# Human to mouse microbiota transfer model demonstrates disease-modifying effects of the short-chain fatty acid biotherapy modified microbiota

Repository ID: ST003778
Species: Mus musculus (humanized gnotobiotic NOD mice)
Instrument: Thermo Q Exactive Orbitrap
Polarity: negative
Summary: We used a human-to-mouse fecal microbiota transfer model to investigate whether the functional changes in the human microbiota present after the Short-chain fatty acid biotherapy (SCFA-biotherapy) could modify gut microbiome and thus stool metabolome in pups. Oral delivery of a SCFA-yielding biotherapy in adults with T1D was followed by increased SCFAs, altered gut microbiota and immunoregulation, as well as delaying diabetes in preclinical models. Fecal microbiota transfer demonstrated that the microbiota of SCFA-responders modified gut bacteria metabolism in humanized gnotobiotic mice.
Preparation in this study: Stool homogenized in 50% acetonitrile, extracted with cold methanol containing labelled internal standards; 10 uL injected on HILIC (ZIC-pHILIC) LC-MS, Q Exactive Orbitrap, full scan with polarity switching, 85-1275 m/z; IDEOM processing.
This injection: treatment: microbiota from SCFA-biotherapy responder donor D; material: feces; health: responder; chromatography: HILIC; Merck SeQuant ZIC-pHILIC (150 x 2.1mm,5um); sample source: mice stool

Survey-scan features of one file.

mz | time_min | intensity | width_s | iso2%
216.034 | 5.19 | 4.9e5 | 17 | -
372.217 | 5.19 | 4.9e5 | 15 | -
224.056 | 5.19 | 4.3e5 | 8 | -
373.162 | 5.19 | 4.3e5 | 15 | -
227.139 | 5.19 | 3.8e5 | 18 | -
605.405 | 5.19 | 3.7e5 | 38 | -
293.115 | 5.19 | 3.1e5 | 7 | -
303.090 | 5.20 | 2.1e6 | 23 | -
238.072 | 5.20 | 1.1e6 | 61 | -
293.151 | 5.20 | 9.3e5 | 32 | -
310.093 | 5.20 | 7.4e5 | 8 | -
237.077 | 5.20 | 6.1e5 | 19 | -
283.082 | 5.20 | 5.4e5 | 14 | -
243.088 | 5.20 | 5.2e5 | 14 | -
346.094 | 5.20 | 4.2e5 | 10 | -
222.077 | 5.20 | 3.9e5 | 26 | -
375.156 | 5.20 | 3.6e5 | 12 | -
207.067 | 5.20 | 3.5e5 | 8 | -
254.103 | 5.22 | 1.7e6 | 24 | -
293.067 | 5.22 | 1.6e6 | 20 | -
294.098 | 5.22 | 1.2e6 | 36 | -
256.065 | 5.22 | 1.2e6 | 22 | -
268.083 | 5.22 | 9.8e5 | 16 | -
325.093 | 5.22 | 8.2e5 | 32 | -
274.130 | 5.22 | 4.9e5 | 17 | -
300.109 | 5.22 | 3.9e5 | 24 | -
305.067 | 5.22 | 3.7e5 | 17 | -
472.351 | 5.22 | 3.7e5 | 29 | -
129.056 | 5.23 | 2.1e6 | 22 | -
209.082 | 5.23 | 1.0e6 | 24 | -
250.072 | 5.23 | 9.1e5 | 56 | -
252.087 | 5.23 | 8.6e5 | 22 | -
256.082 | 5.23 | 7.6e5 | 18 | -
311.077 | 5.23 | 7.4e5 | 16 | -
378.118 | 5.23 | 6.5e5 | 30 | -
334.094 | 5.23 | 5.6e5 | 17 | -
395.098 | 5.23 | 5.4e5 | 53 | -
363.180 | 5.23 | 5.0e5 | 25 | -
341.087 | 5.23 | 4.7e5 | 17 | -
271.119 | 5.23 | 4.5e5 | 6 | -
554.140 | 5.23 | 4.4e5 | 21 | -
199.109 | 5.23 | 4.2e5 | 18 | -
266.067 | 5.23 | 4.2e5 | 34 | -
467.337 | 5.23 | 3.5e5 | 19 | -
155.071 | 5.23 | 3.4e5 | 15 | -
201.077 | 5.23 | 3.4e5 | 52 | -
185.082 | 5.23 | 3.3e5 | 8 | -
236.092 | 5.23 | 3.3e5 | 20 | -
281.102 | 5.23 | 3.3e5 | 15 | -
304.069 | 5.23 | 3.1e5 | 38 | -
240.060 | 5.23 | 2.9e5 | 60 | -
288.055 | 5.23 | 2.9e5 | 6 | -
338.089 | 5.23 | 2.9e5 | 6 | -
499.306 | 5.23 | 2.7e5 | 9 | -
202.108 | 5.23 | 2.7e5 | 47 | -
257.067 | 5.25 | 1.3e6 | 13 | -
295.082 | 5.25 | 1.2e6 | 37 | -
240.088 | 5.25 | 7.5e5 | 27 | -
270.098 | 5.25 | 7.5e5 | 20 | -
195.030 | 5.25 | 7.3e5 | 26 | -
257.138 | 5.25 | 6.1e5 | 8 | -
297.041 | 5.25 | 5.8e5 | 25 | -
324.108 | 5.25 | 5.2e5 | 54 | -
322.130 | 5.25 | 5.0e5 | 16 | -
394.114 | 5.25 | 3.4e5 | 10 | -
368.135 | 5.25 | 3.2e5 | 12 | -
215.093 | 5.25 | 3.0e5 | 12 | -
278.067 | 5.25 | 3.0e5 | 24 | -
284.078 | 5.25 | 3.0e5 | 48 | -
172.098 | 5.25 | 2.9e5 | 18 | -
455.353 | 5.25 | 2.8e5 | 37 | -
348.140 | 5.25 | 2.8e5 | 5 | -
208.061 | 5.27 | 1.1e6 | 24 | -
114.069 | 5.27 | 1.1e6 | 21 | -
315.145 | 5.27 | 5.6e5 | 25 | -
243.051 | 5.27 | 4.3e5 | 52 | -
186.114 | 5.27 | 4.1e5 | 15 | -
218.047 | 5.27 | 4.0e5 | 12 | -
343.152 | 5.27 | 3.9e5 | 6 | -
208.098 | 5.27 | 3.4e5 | 11 | -
478.293 | 5.27 | 2.8e5 | 4 | -
303.233 | 5.27 | 2.6e5 | 8 | -
242.091 | 5.28 | 1.3e6 | 47 | -
210.077 | 5.28 | 8.5e5 | 32 | -
322.093 | 5.28 | 6.4e5 | 22 | -
217.108 | 5.28 | 5.7e5 | 53 | -
138.056 | 5.28 | 4.9e5 | 13 | -
302.172 | 5.28 | 4.2e5 | 21 | -
280.119 | 5.28 | 3.8e5 | 24 | -
609.145 | 5.28 | 3.5e5 | 26 | -
457.343 | 5.28 | 2.5e5 | 8 | -
377.218 | 5.30 | 6.3e5 | 26 | -
193.051 | 5.30 | 3.9e5 | 25 | -
96.970 | 5.30 | 3.6e5 | 78 | -
361.162 | 5.30 | 3.3e5 | 21 | -
331.152 | 5.30 | 3.1e5 | 17 | -
159.103 | 5.30 | 2.5e5 | 16 | -
244.083 | 5.31 | 1.1e6 | 26 | -
405.050 | 5.31 | 5.4e5 | 51 | -
180.067 | 5.31 | 4.8e5 | 29 | -
225.088 | 5.31 | 4.4e5 | 26 | -
207.086 | 5.31 | 4.0e5 | 36 | -
640.159 | 5.31 | 3.1e5 | 10 | -
184.098 | 5.33 | 4.6e5 | 20 | -
465.304 | 5.33 | 3.6e5 | 10 | -
359.124 | 5.33 | 3.2e5 | 16 | -
267.099 | 5.33 | 2.7e5 | 5 | -
164.072 | 5.33 | 2.5e5 | 25 | -
198.077 | 5.34 | 8.9e5 | 76 | -
260.114 | 5.34 | 7.4e5 | 54 | -
285.060 | 5.34 | 5.6e5 | 65 | -
286.093 | 5.34 | 4.1e5 | 58 | -
158.095 | 5.34 | 3.2e5 | 9 | -
290.638 | 5.34 | 3.2e5 | 6 | -
247.155 | 5.34 | 3.0e5 | 26 | -
131.071 | 5.36 | 1.8e6 | 27 | -
125.900 | 5.36 | 5.3e5 | 57 | -
351.108 | 5.36 | 3.2e5 | 15 | -
183.066 | 5.36 | 3.0e5 | 52 | -
225.161 | 5.36 | 2.9e5 | 49 | -
298.093 | 5.36 | 2.5e5 | 5 | -
380.182 | 5.36 | 2.4e5 | 5 | -
315.124 | 5.37 | 8.4e5 | 20 | -
297.097 | 5.37 | 5.2e5 | 21 | -
181.069 | 5.37 | 3.3e5 | 10 | -
143.035 | 5.37 | 2.6e5 | 76 | -
173.082 | 5.37 | 2.4e5 | 5 | -
279.099 | 5.39 | 4.1e5 | 23 | -
334.129 | 5.39 | 2.6e5 | 8 | -
190.054 | 5.40 | 9.3e5 | 60 | -
230.103 | 5.40 | 5.0e5 | 53 | -
237.041 | 5.42 | 1.2e6 | 59 | -
192.067 | 5.42 | 6.5e5 | 50 | -
380.099 | 5.42 | 2.8e5 | 49 | -
385.162 | 5.42 | 2.8e5 | 6 | -
271.119 | 5.42 | 2.7e5 | 8 | -
87.009 | 5.42 | 2.5e5 | 45 | -
235.170 | 5.42 | 2.4e5 | 9 | -
150.056 | 5.42 | 2.3e5 | 7 | -
168.067 | 5.42 | 2.3e5 | 52 | -
116.072 | 5.43 | 2.8e5 | 114 | -
288.155 | 5.43 | 2.7e5 | 12 | -
361.140 | 5.43 | 2.3e5 | 5 | -
150.020 | 5.43 | 2.2e5 | 10 | -
123.902 | 5.45 | 8.9e5 | 51 | -
318.067 | 5.45 | 2.1e5 | 6 | -
252.135 | 5.46 | 4.3e5 | 34 | -
290.103 | 5.46 | 3.4e5 | 58 | -
279.123 | 5.46 | 2.1e5 | 5 | -
323.077 | 5.48 | 1.9e6 | 69 | -
224.056 | 5.48 | 3.0e5 | 58 | -
265.119 | 5.48 | 2.5e5 | 9 | -
195.067 | 5.49 | 3.4e5 | 49 | -
298.070 | 5.49 | 3.2e5 | 44 | -
428.085 | 5.49 | 2.8e5 | 18 | -
101.024 | 5.49 | 2.6e5 | 45 | -
291.645 | 5.49 | 2.4e5 | 15 | -
223.109 | 5.51 | 4.0e5 | 57 | -
202.018 | 5.51 | 3.1e5 | 7 | -
298.132 | 5.51 | 2.9e5 | 5 | -
367.151 | 5.51 | 2.8e5 | 22 | -
207.067 | 5.51 | 2.1e5 | 10 | -
166.054 | 5.52 | 1.1e6 | 135 | -
329.104 | 5.52 | 5.1e5 | 52 | -
249.042 | 5.52 | 2.7e5 | 45 | -
323.162 | 5.52 | 2.6e5 | 9 | -
353.136 | 5.52 | 2.1e5 | 13 | -
301.073 | 5.54 | 2.8e5 | 21 | -
339.107 | 5.54 | 2.5e5 | 9 | -
335.077 | 5.55 | 2.0e5 | 8 | -
319.132 | 5.57 | 4.1e5 | 14 | -
308.076 | 5.57 | 3.5e5 | 6 | -
344.216 | 5.58 | 3.4e5 | 18 | -
305.126 | 5.63 | 1.0e6 | 15 | -
288.055 | 5.63 | 2.1e5 | 15 | -
320.134 | 5.63 | 2.0e5 | 18 | -
287.023 | 5.65 | 3.1e5 | 78 | -
235.118 | 5.65 | 2.4e5 | 16 | -
337.140 | 5.65 | 2.2e5 | 13 | -
140.035 | 5.65 | 2.1e5 | 15 | -
89.024 | 5.65 | 2.1e5 | 41 | -
287.128 | 5.66 | 3.9e5 | 29 | -
242.609 | 5.66 | 3.2e5 | 7 | -
375.121 | 5.66 | 2.7e5 | 8 | -
307.085 | 5.66 | 2.6e5 | 5 | -
150.020 | 5.66 | 2.4e5 | 36 | -
305.627 | 5.68 | 3.5e5 | 15 | -
279.123 | 5.68 | 2.0e5 | 21 | -
112.986 | 5.69 | 2.1e6 | 62 | -
215.129 | 5.69 | 5.3e5 | 52 | -
540.255 | 5.69 | 5.0e5 | 10 | -
297.061 | 5.69 | 4.1e5 | 45 | -
324.080 | 5.69 | 3.6e5 | 45 | -
305.067 | 5.69 | 3.0e5 | 24 | -
359.125 | 5.69 | 2.6e5 | 33 | -
237.060 | 5.69 | 2.1e5 | 7 | -
295.609 | 5.71 | 7.2e5 | 10 | -
115.076 | 5.71 | 5.6e5 | 13 | -
268.033 | 5.71 | 3.1e5 | 59 | -
215.093 | 5.71 | 2.8e5 | 40 | -
